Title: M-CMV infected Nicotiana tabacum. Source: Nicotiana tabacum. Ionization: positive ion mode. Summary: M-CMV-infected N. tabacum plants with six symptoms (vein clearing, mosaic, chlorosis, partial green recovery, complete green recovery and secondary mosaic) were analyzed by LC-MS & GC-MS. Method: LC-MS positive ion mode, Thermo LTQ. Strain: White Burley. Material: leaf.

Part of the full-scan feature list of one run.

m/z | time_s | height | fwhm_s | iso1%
383.5 | 324 | 2.3e4 | 3 | -
818.7 | 324 | 2.2e4 | 3 | -
936.9 | 324 | 2.1e4 | 4 | -
354.4 | 324 | 2.0e4 | 3 | -
275.3 | 324 | 1.8e4 | 3 | -
745.4 | 324 | 1.6e4 | 2 | -
930.0 | 324 | 1.5e4 | 6 | -
384.5 | 324 | 1.4e4 | 5 | -
677.0 | 324 | 1.4e4 | 4 | -
825.3 | 324 | 1.3e4 | 4 | 69
859.7 | 324 | 1.2e4 | 3 | -
707.7 | 324 | 1.1e4 | 3 | -
957.6 | 324 | 1.1e4 | 4 | -
717.6 | 324 | 5.3e4 | 3 | 41
506.3 | 324 | 5.1e4 | 3 | 20
927.8 | 324 | 2.9e4 | 6 | -
706.1 | 324 | 2.5e4 | 4 | -
961.4 | 324 | 1.9e4 | 7 | -
233.3 | 324 | 1.8e4 | 3 | -
890.6 | 324 | 1.7e4 | 4 | -
606.9 | 324 | 1.4e4 | 9 | -
564.7 | 324 | 1.4e4 | 4 | -
918.9 | 324 | 1.3e4 | 2 | -
396.5 | 324 | 1.2e4 | 7 | -
193.1 | 324 | 1.2e4 | 27 | -
397.2 | 325 | 5.7e4 | 3 | -
403.3 | 325 | 4.3e4 | 1 | -
992.7 | 325 | 2.5e4 | 2 | -
959.7 | 325 | 2.3e4 | 4 | -
231.3 | 325 | 2.2e4 | 2 | -
179.4 | 325 | 2.0e4 | 2 | -
299.4 | 325 | 1.9e4 | 3 | -
925.9 | 325 | 1.2e4 | 23 | -
245.3 | 325 | 1.1e4 | 2 | -
634.0 | 325 | 6.1e4 | 3 | -
632.6 | 325 | 2.0e4 | 8 | -
215.3 | 325 | 1.8e4 | 3 | -
680.7 | 325 | 1.7e4 | 6 | -
558.2 | 325 | 1.2e4 | 4 | -
645.4 | 325 | 1.2e4 | 4 | -
479.8 | 326 | 2.2e4 | 2 | -
540.6 | 326 | 2.1e4 | 5 | 55
663.8 | 326 | 1.9e4 | 15 | -
912.9 | 326 | 1.9e4 | 5 | -
951.6 | 326 | 1.6e4 | 7 | -
662.0 | 326 | 1.1e4 | 3 | -
904.5 | 326 | 3.1e4 | 2 | -
286.5 | 326 | 2.0e4 | 6 | -
843.8 | 326 | 1.9e4 | 3 | 67
752.8 | 326 | 1.6e4 | 3 | -
394.4 | 326 | 1.5e4 | 2 | -
822.8 | 326 | 1.4e4 | 6 | -
581.8 | 326 | 1.2e4 | 2 | -
429.5 | 326 | 1.1e4 | 8 | -
909.8 | 326 | 4.9e4 | 3 | 69
319.4 | 326 | 2.7e4 | 5 | -
409.5 | 326 | 2.7e4 | 3 | -
738.7 | 326 | 1.5e4 | 3 | -
536.4 | 326 | 1.4e4 | 9 | -
678.1 | 326 | 1.4e4 | 3 | -
732.2 | 326 | 1.3e4 | 4 | -
953.7 | 326 | 1.2e4 | 7 | -
968.8 | 326 | 1.1e4 | 6 | -
797.7 | 327 | 2.9e4 | 4 | -
835.7 | 327 | 1.8e4 | 7 | 62
672.7 | 327 | 1.7e4 | 3 | -
735.3 | 327 | 1.0e4 | 3 | -
860.7 | 327 | 5.3e4 | 3 | 87
882.9 | 327 | 4.4e4 | 4 | 47
681.6 | 327 | 3.5e4 | 2 | -
647.7 | 327 | 2.9e4 | 7 | -
819.8 | 327 | 2.4e4 | 5 | -
798.7 | 327 | 2.4e4 | 3 | -
314.3 | 327 | 2.2e4 | 4 | -
820.8 | 327 | 2.2e4 | 7 | -
714.5 | 327 | 2.0e4 | 8 | -
671.6 | 327 | 1.9e4 | 3 | -
833.9 | 327 | 1.7e4 | 3 | -
920.2 | 327 | 1.6e4 | 12 | -
716.4 | 327 | 1.6e4 | 3 | -
258.4 | 327 | 1.4e4 | 3 | -
956.8 | 327 | 1.3e4 | 5 | -
811.6 | 327 | 1.2e4 | 3 | -
954.0 | 327 | 1.2e4 | 9 | -
991.0 | 327 | 1.2e4 | 4 | -
518.6 | 328 | 5.5e4 | 3 | -
902.6 | 328 | 3.7e4 | 3 | -
591.5 | 328 | 3.3e4 | 4 | 52
817.7 | 328 | 2.8e4 | 5 | -
912.5 | 328 | 2.6e4 | 5 | -
889.9 | 328 | 2.2e4 | 2 | -
936.4 | 328 | 2.1e4 | 3 | -
615.8 | 328 | 1.5e4 | 4 | -
858.4 | 328 | 1.4e4 | 5 | -
856.7 | 328 | 1.3e4 | 4 | -
348.4 | 328 | 1.3e4 | 6 | -
990.7 | 328 | 1.2e4 | 4 | -
943.9 | 328 | 1.2e4 | 5 | -
735.8 | 328 | 1.1e4 | 3 | -
355.4 | 328 | 1.1e4 | 4 | -
268.2 | 328 | 5.0e4 | 2 | -
885.8 | 328 | 4.5e4 | 2 | -
719.8 | 328 | 4.0e4 | 2 | 51
863.8 | 328 | 3.7e4 | 3 | 72
751.7 | 328 | 3.6e4 | 2 | 43
880.8 | 328 | 3.4e4 | 7 | -
769.5 | 328 | 2.5e4 | 3 | 72
332.3 | 328 | 2.4e4 | 2 | -
765.0 | 328 | 2.1e4 | 3 | -
854.7 | 328 | 1.9e4 | 4 | -
753.7 | 328 | 1.9e4 | 4 | -
837.0 | 328 | 1.7e4 | 5 | -
791.7 | 328 | 1.4e4 | 4 | -
788.9 | 328 | 1.1e4 | 3 | -
717.6 | 329 | 4.4e4 | 2 | -
960.6 | 329 | 1.7e4 | 7 | -
749.7 | 329 | 1.6e4 | 5 | -
923.0 | 329 | 1.4e4 | 5 | -
605.0 | 329 | 1.4e4 | 3 | -
321.5 | 329 | 5.6e4 | 2 | -
796.5 | 329 | 4.6e4 | 6 | -
935.5 | 329 | 3.6e4 | 6 | -
300.3 | 329 | 3.5e4 | 2 | -
317.4 | 329 | 3.2e4 | 5 | -
626.5 | 329 | 2.4e4 | 3 | -
901.7 | 329 | 2.1e4 | 12 | -
922.6 | 329 | 1.8e4 | 3 | -
179.2 | 329 | 1.8e4 | 2 | -
443.4 | 329 | 1.2e4 | 12 | -
608.8 | 329 | 1.2e4 | 5 | -
993.0 | 329 | 4.7e4 | 2 | 95
323.4 | 329 | 3.4e4 | 6 | -
233.3 | 329 | 2.8e4 | 3 | -
231.3 | 329 | 2.7e4 | 2 | -
868.4 | 329 | 2.6e4 | 4 | -
840.5 | 329 | 2.1e4 | 9 | 78
283.4 | 329 | 1.7e4 | 3 | -
567.3 | 329 | 1.5e4 | 2 | -
173.2 | 329 | 1.4e4 | 4 | -
607.1 | 329 | 1.3e4 | 2 | -
575.8 | 329 | 1.3e4 | 4 | -
245.4 | 329 | 1.3e4 | 2 | -
678.5 | 329 | 1.1e4 | 10 | -
831.6 | 329 | 1.1e4 | 3 | -
278.6 | 330 | 4.2e4 | 2 | -
368.6 | 330 | 3.3e4 | 17 | -
935.9 | 330 | 3.2e4 | 3 | -
743.5 | 330 | 2.4e4 | 2 | 53
754.8 | 330 | 1.9e4 | 4 | -
921.0 | 330 | 1.7e4 | 18 | -
818.8 | 330 | 1.7e4 | 5 | -
865.6 | 330 | 1.4e4 | 3 | -
684.9 | 330 | 1.2e4 | 3 | -
845.8 | 330 | 5.0e4 | 4 | 62
619.5 | 330 | 3.8e4 | 6 | -
775.7 | 330 | 3.2e4 | 4 | 50
612.4 | 330 | 3.1e4 | 8 | 45
777.8 | 330 | 2.8e4 | 2 | 73
618.7 | 330 | 2.8e4 | 4 | -
620.5 | 330 | 2.5e4 | 2 | -
617.8 | 330 | 2.5e4 | 4 | -
773.9 | 330 | 2.4e4 | 4 | 55
815.7 | 330 | 2.3e4 | 7 | -
586.5 | 330 | 2.0e4 | 6 | -
763.9 | 330 | 1.9e4 | 5 | -
994.7 | 330 | 1.5e4 | 6 | -
789.8 | 330 | 1.3e4 | 7 | -
97.7 | 330 | 1.1e4 | 6 | -
393.3 | 331 | 5.3e4 | 2 | 28
610.4 | 331 | 2.4e4 | 3 | -
327.4 | 331 | 2.1e4 | 5 | -
867.1 | 331 | 2.0e4 | 4 | -
771.9 | 331 | 1.7e4 | 3 | -
407.5 | 331 | 1.2e4 | 4 | -
659.6 | 331 | 5.3e4 | 3 | 39
740.5 | 331 | 3.9e4 | 2 | -
653.6 | 331 | 3.2e4 | 1 | -
656.4 | 331 | 3.0e4 | 2 | -
837.7 | 331 | 2.9e4 | 3 | -
554.9 | 331 | 2.5e4 | 3 | -
917.7 | 331 | 2.2e4 | 5 | -
839.6 | 331 | 2.0e4 | 10 | -
426.4 | 331 | 1.9e4 | 4 | -
935.0 | 331 | 1.8e4 | 3 | -
827.7 | 331 | 1.7e4 | 2 | -
640.6 | 331 | 1.5e4 | 3 | -
392.4 | 331 | 1.5e4 | 3 | -
996.1 | 331 | 1.3e4 | 5 | 78
731.6 | 331 | 1.1e4 | 3 | -
847.8 | 331 | 5.7e4 | 5 | 83
565.6 | 331 | 4.6e4 | 2 | -
905.8 | 331 | 4.1e4 | 6 | 66
615.6 | 331 | 3.3e4 | 3 | 49
362.0 | 331 | 3.1e4 | 2 | -
685.9 | 331 | 2.4e4 | 4 | -
385.4 | 331 | 2.3e4 | 2 | -
553.6 | 331 | 2.1e4 | 3 | -
776.0 | 331 | 2.0e4 | 4 | -
977.7 | 331 | 2.0e4 | 13 | -
641.8 | 331 | 1.9e4 | 3 | -
